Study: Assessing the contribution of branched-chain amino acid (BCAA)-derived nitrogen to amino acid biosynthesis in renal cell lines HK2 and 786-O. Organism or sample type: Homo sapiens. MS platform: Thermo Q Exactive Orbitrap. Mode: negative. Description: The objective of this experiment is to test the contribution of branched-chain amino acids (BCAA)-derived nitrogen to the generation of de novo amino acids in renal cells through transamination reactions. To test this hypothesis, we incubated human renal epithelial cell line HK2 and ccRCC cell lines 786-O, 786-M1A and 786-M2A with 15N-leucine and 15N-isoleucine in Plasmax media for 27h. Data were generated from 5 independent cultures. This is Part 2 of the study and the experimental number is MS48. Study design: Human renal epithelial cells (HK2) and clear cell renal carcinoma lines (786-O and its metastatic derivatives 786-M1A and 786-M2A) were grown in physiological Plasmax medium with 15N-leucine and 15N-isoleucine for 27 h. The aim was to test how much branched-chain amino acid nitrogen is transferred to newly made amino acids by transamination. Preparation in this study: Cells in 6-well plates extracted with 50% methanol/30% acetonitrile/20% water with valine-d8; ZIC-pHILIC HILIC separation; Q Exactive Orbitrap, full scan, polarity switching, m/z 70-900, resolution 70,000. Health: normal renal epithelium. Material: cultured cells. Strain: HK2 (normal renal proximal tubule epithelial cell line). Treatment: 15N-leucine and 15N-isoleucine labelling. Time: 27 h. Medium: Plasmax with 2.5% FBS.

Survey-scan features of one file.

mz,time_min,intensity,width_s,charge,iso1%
313.930,10.38,3.7e5,40,-,-
107.934,10.38,3.3e5,43,-,-
194.868,10.38,2.8e5,44,-,-
252.883,10.38,2.4e5,40,-,-
99.045,10.38,1.9e5,28,-,-
254.881,10.38,1.7e5,44,-,-
328.026,10.38,1.1e5,6,-,-
332.859,10.38,9.3e4,39,-,-
370.868,10.38,7.8e4,20,-,-
664.116,10.40,4.5e5,12,1,31
350.040,10.40,3.9e5,9,-,-
411.089,10.40,2.2e5,5,-,-
372.022,10.40,2.1e5,7,-,-
355.977,10.40,1.9e5,5,-,-
247.989,10.40,1.1e5,7,-,-
113.061,10.40,9.7e4,196,-,-
175.061,10.40,9.0e4,15,-,-
351.036,10.40,6.7e4,6,-,-
366.004,10.40,6.2e4,5,-,-
321.130,10.40,6.0e4,5,-,-
333.059,10.40,5.8e4,8,-,-
140.071,10.42,2.2e5,12,-,-
242.103,10.42,1.7e5,19,-,-
215.092,10.42,8.8e4,16,-,-
368.987,10.42,7.6e4,5,-,-
245.102,10.42,7.3e4,9,-,-
174.076,10.42,6.1e4,5,-,-
219.063,10.44,7.6e5,7,-,-
76.521,10.44,5.3e5,5,-,-
657.123,10.44,2.9e5,15,-,-
344.023,10.44,2.7e5,10,-,-
114.936,10.44,2.7e5,58,-,-
679.105,10.44,1.6e5,11,1,68
173.045,10.44,1.3e5,10,-,-
244.118,10.44,1.0e5,12,-,-
346.055,10.46,3.6e5,14,-,-
321.087,10.46,3.1e5,19,-,-
239.059,10.46,1.7e5,12,-,-
366.989,10.46,1.5e5,10,-,-
295.093,10.46,1.2e5,5,-,-
245.077,10.46,1.1e5,7,-,-
227.128,10.46,9.1e4,6,-,-
257.078,10.46,8.5e4,7,-,-
406.001,10.48,4.9e5,15,-,-
307.054,10.48,3.9e5,12,-,-
304.060,10.48,3.8e5,14,-,-
153.036,10.48,2.4e5,19,-,-
386.002,10.48,2.0e5,10,-,-
76.770,10.48,1.3e5,11,-,-
184.061,10.48,1.1e5,11,-,-
185.056,10.48,6.6e4,6,-,-
635.141,10.50,1.0e6,12,1,57
329.053,10.50,6.6e5,16,1,30
76.521,10.50,6.3e5,10,-,-
153.033,10.50,5.7e5,12,-,-
305.044,10.50,5.5e5,15,-,-
387.999,10.50,2.2e5,9,-,-
228.098,10.50,2.0e5,11,-,-
179.046,10.50,1.2e5,7,-,-
105.032,10.50,1.2e5,7,-,-
344.031,10.50,1.1e5,6,-,-
289.062,10.50,1.1e5,12,-,-
288.066,10.52,4.4e5,11,-,-
146.024,10.52,4.1e5,9,-,-
170.045,10.52,2.3e5,14,-,-
262.086,10.52,2.2e5,14,-,-
254.078,10.52,2.0e5,12,-,-
260.088,10.52,1.6e5,11,-,-
659.120,10.52,1.3e5,4,-,-
197.056,10.52,1.3e5,6,-,-
143.043,10.52,6.5e4,9,-,-
175.024,10.54,2.9e5,16,-,-
143.046,10.54,2.0e5,11,-,-
251.165,10.54,1.8e5,19,-,-
406.999,10.54,1.7e5,12,-,-
491.076,10.54,1.7e5,11,-,-
128.029,10.54,1.6e5,10,-,-
111.008,10.54,7.1e4,40,-,-
475.111,10.57,5.2e5,11,-,-
273.085,10.57,3.7e5,14,-,-
476.108,10.57,3.6e5,12,-,-
306.126,10.57,3.5e5,19,1,24
110.985,10.57,2.6e5,15,-,-
616.155,10.57,2.5e5,11,-,-
153.532,10.57,2.1e5,6,-,-
135.540,10.57,1.8e5,9,-,-
275.087,10.57,1.5e5,7,-,-
210.088,10.57,1.5e5,5,-,-
160.007,10.57,1.5e5,9,-,-
658.121,10.59,2.3e5,15,-,-
144.066,10.59,2.3e5,15,-,-
306.115,10.59,1.7e5,14,-,-
143.071,10.59,1.7e5,11,-,-
236.976,10.59,1.4e5,6,-,-
166.050,10.59,1.1e5,14,-,-
103.055,10.59,8.2e4,14,-,-
366.043,10.59,7.5e4,11,-,-
128.020,10.59,6.9e4,14,-,-
146.027,10.61,9.9e5,11,-,-
146.029,10.61,8.8e5,5,-,-
